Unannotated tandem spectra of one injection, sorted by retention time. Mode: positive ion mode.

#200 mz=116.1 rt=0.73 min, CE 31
[70.1, 100]

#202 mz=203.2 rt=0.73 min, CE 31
[70.1, 5]
[88.1, 35]
[115.3, 8]
[116.1, 50]
[117.2, 2]
[133.2, 5]
[158.1, 100]
[159.1, 8]
[172.1, 7]
[185.1, 4]
[186.2, 2]

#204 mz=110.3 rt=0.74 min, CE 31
[55.1, 17]
[67.0, 15]
[82.4, 10]
[83.1, 100]

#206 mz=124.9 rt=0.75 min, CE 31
[58.0, 4]
[67.4, 4]
[68.2, 21]
[79.2, 8]
[80.4, 10]
[81.2, 29]
[82.2, 36]
[83.1, 22]
[84.1, 12]
[88.1, 7]
[94.1, 5]
[95.2, 18]
[96.4, 26]
[97.3, 100]
[98.2, 9]
[106.1, 33]
[107.1, 48]
[108.2, 9]
[109.2, 46]
[125.2, 17]

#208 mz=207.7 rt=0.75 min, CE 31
[88.2, 100]
[103.1, 9]
[105.1, 3]
[116.2, 6]
[133.1, 18]
[134.1, 31]
[145.2, 4]
[146.4, 4]
[147.1, 5]
[149.1, 5]
[151.2, 5]
[159.0, 6]
[160.0, 5]
[161.4, 12]
[162.2, 23]
[164.2, 26]
[166.1, 5]
[170.1, 4]
[171.2, 5]
[172.1, 6]
[178.9, 6]
[180.1, 11]
[187.1, 3]
[189.1, 40]
[190.2, 58]
[191.1, 8]
[198.2, 3]
[199.1, 9]

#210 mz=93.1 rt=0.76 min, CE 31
[57.1, 7]
[75.2, 100]

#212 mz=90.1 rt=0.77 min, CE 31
[62.0, 7]
[72.1, 100]
[73.1, 8]

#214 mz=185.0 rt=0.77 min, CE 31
[75.1, 5]
[93.1, 100]
[110.2, 4]
[167.1, 7]

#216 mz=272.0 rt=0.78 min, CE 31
[93.2, 6]
[254.9, 100]

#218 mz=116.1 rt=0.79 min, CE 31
[70.1, 100]

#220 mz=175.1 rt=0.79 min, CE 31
[70.2, 4]
[112.1, 100]
[115.2, 3]
[116.1, 3]
[129.0, 78]
[157.1, 26]
[158.2, 4]

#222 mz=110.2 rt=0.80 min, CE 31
[67.2, 2]
[68.2, 2]
[81.3, 2]
[82.1, 5]
[93.1, 100]

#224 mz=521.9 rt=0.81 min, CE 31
[324.9, 75]
[342.3, 2]
[342.9, 9]
[485.8, 14]
[486.6, 100]
[504.5, 13]

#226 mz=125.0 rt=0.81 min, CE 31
[57.1, 6]
[67.0, 3]
[68.1, 16]
[69.0, 6]
[79.1, 5]
[81.2, 18]
[82.0, 16]
[83.0, 7]
[84.2, 7]
[88.2, 10]
[89.2, 2]
[92.2, 2]
[94.0, 4]
[95.1, 2]
[96.2, 36]
[97.1, 100]
[98.1, 7]
[105.0, 2]
[106.1, 33]
[107.1, 64]
[108.2, 18]
[110.0, 4]
[115.8, 3]
[125.2, 22]

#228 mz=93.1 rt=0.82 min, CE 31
[57.1, 8]
[75.2, 100]

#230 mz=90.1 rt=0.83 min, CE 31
[61.4, 21]
[62.1, 32]
[72.1, 100]
[73.0, 3]

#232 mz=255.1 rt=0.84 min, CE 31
[123.2, 100]

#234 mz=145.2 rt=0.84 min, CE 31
[85.1, 100]
[86.1, 7]
[98.3, 2]
[99.1, 13]
[103.1, 5]
[127.0, 82]

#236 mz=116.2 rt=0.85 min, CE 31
[70.1, 100]
[84.1, 2]

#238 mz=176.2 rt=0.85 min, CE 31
[71.1, 6]
[112.2, 7]
[116.2, 3]
[117.1, 6]
[129.0, 5]
[130.1, 100]
[131.1, 12]
[134.1, 18]
[157.2, 3]
[158.2, 3]
[159.1, 14]

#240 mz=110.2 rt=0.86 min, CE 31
[67.2, 10]
[68.2, 6]
[81.1, 11]
[82.2, 13]
[93.1, 100]
[94.2, 2]

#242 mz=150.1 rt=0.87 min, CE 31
[88.3, 2]
[90.2, 17]
[93.9, 2]
[100.2, 2]
[101.2, 5]
[102.1, 2]
[103.3, 11]
[104.2, 6]
[106.2, 2]
[107.1, 3]
[108.2, 5]
[109.2, 6]
[113.2, 5]
[118.3, 2]
[120.1, 5]
[121.1, 21]
[122.2, 12]
[123.3, 17]
[129.3, 2]
[130.4, 11]
[131.3, 73]
[132.0, 78]
[133.2, 79]
[150.1, 100]

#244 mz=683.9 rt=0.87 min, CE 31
[225.1, 5]
[249.1, 4]
[289.2, 7]
[324.3, 6]
[325.1, 15]
[341.0, 12]
[354.9, 9]
[384.8, 3]
[428.9, 16]
[486.2, 45]
[486.8, 100]
[504.6, 13]
[522.6, 14]
[537.8, 6]
[549.1, 15]
[599.1, 4]
[628.6, 9]
[640.5, 3]
[647.9, 11]
[648.8, 45]
[666.3, 34]
[666.9, 17]

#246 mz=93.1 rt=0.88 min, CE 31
[57.1, 8]
[75.2, 100]

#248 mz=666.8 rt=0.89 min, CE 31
[324.8, 24]
[325.9, 44]
[373.5, 61]
[383.3, 27]
[440.4, 17]
[460.4, 22]
[486.5, 14]
[488.1, 39]
[505.3, 33]
[533.5, 16]
[541.5, 14]
[550.2, 47]
[560.3, 49]
[578.4, 23]
[619.6, 56]
[622.3, 25]
[630.3, 22]
[636.0, 38]
[647.2, 46]
[648.4, 100]
[649.6, 23]
[650.7, 10]

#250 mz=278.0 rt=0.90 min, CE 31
[260.1, 100]

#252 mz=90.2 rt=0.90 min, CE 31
[61.4, 25]
[62.1, 30]
[72.0, 100]
[73.3, 8]

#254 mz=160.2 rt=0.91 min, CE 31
[60.1, 75]
[61.2, 2]
[83.0, 7]
[101.1, 100]
[102.2, 4]

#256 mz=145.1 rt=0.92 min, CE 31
[85.1, 100]
[86.1, 7]
[99.2, 10]
[103.2, 4]
[127.0, 70]

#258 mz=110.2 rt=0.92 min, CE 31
[65.1, 3]
[67.1, 11]
[68.1, 17]
[69.2, 3]
[81.2, 24]
[82.2, 17]
[83.1, 12]
[93.2, 100]
[94.1, 4]
[109.8, 3]

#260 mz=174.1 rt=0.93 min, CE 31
[70.1, 3]
[112.2, 2]
[114.1, 100]
[155.2, 3]
[155.9, 8]

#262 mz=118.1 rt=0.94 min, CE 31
[72.1, 100]

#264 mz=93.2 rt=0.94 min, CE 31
[57.2, 9]
[75.1, 100]

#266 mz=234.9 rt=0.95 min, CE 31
[72.2, 3]
[118.1, 100]
[216.9, 5]

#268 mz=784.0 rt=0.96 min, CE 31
[271.0, 5]
[288.9, 7]
[324.4, 11]
[325.1, 100]
[342.8, 3]
[450.7, 2]
[486.0, 14]
[486.7, 82]
[504.5, 7]
[648.9, 14]
[666.8, 7]

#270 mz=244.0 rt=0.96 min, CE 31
[112.1, 100]

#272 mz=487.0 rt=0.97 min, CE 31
[244.0, 100]

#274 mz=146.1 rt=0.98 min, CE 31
[60.1, 14]
[85.1, 24]
[86.2, 27]
[87.1, 96]
[88.2, 2]
[99.1, 5]
[104.1, 74]
[127.1, 24]
[128.1, 100]
[129.1, 55]
[146.2, 2]

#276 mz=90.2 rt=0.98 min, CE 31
[57.0, 3]
[60.2, 8]
[61.2, 9]
[62.2, 32]
[72.1, 100]
[72.9, 6]

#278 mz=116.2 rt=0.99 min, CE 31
[70.1, 100]
[73.2, 2]
[84.1, 2]
[88.2, 3]
[97.2, 3]

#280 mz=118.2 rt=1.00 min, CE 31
[72.1, 100]

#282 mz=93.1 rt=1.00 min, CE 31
[57.2, 11]
[75.0, 100]

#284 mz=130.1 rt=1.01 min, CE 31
[84.1, 100]
[85.1, 2]
[112.1, 15]

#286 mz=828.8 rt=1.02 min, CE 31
[325.1, 39]
[486.4, 55]
[487.5, 16]
[508.8, 100]
[643.2, 34]
[648.1, 36]
[648.9, 44]
[763.1, 77]
[765.3, 48]
[810.7, 27]

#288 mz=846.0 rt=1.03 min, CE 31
[368.9, 6]
[484.8, 18]
[486.6, 59]
[489.1, 16]
[580.3, 13]
[648.6, 21]
[667.1, 13]
[683.5, 27]
[684.3, 19]
[689.7, 46]
[690.4, 44]
[699.0, 24]
[757.0, 35]
[791.1, 14]
[808.7, 39]
[810.7, 94]
[829.0, 100]

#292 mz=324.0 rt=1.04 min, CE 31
[112.1, 100]

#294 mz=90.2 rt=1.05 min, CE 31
[57.2, 2]
[59.8, 3]
[60.7, 5]
[61.3, 16]
[62.0, 39]
[72.1, 100]
[73.2, 4]

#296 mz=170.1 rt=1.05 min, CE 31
[124.1, 100]
[153.1, 23]

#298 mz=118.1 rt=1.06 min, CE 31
[72.1, 100]

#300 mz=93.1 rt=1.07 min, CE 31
[57.2, 11]
[75.1, 100]

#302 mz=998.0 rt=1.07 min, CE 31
[288.8, 3]
[324.9, 76]
[450.9, 3]
[486.1, 28]
[486.7, 100]
[504.2, 3]
[504.8, 3]
[648.1, 7]
[648.8, 58]
[666.7, 11]
[811.0, 11]
[828.8, 8]

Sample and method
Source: Rattus norvegicus
MS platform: Thermo Q Exactive Orbitrap
Run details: method: positive mode, reversed phase C18-PFP; material: brain tissue; chromatography: Reversed phase; ACE Excel 2 C18-PFP (100 x 2.1mm, 2um)
Dataset: Cocaine administration and withdrawal
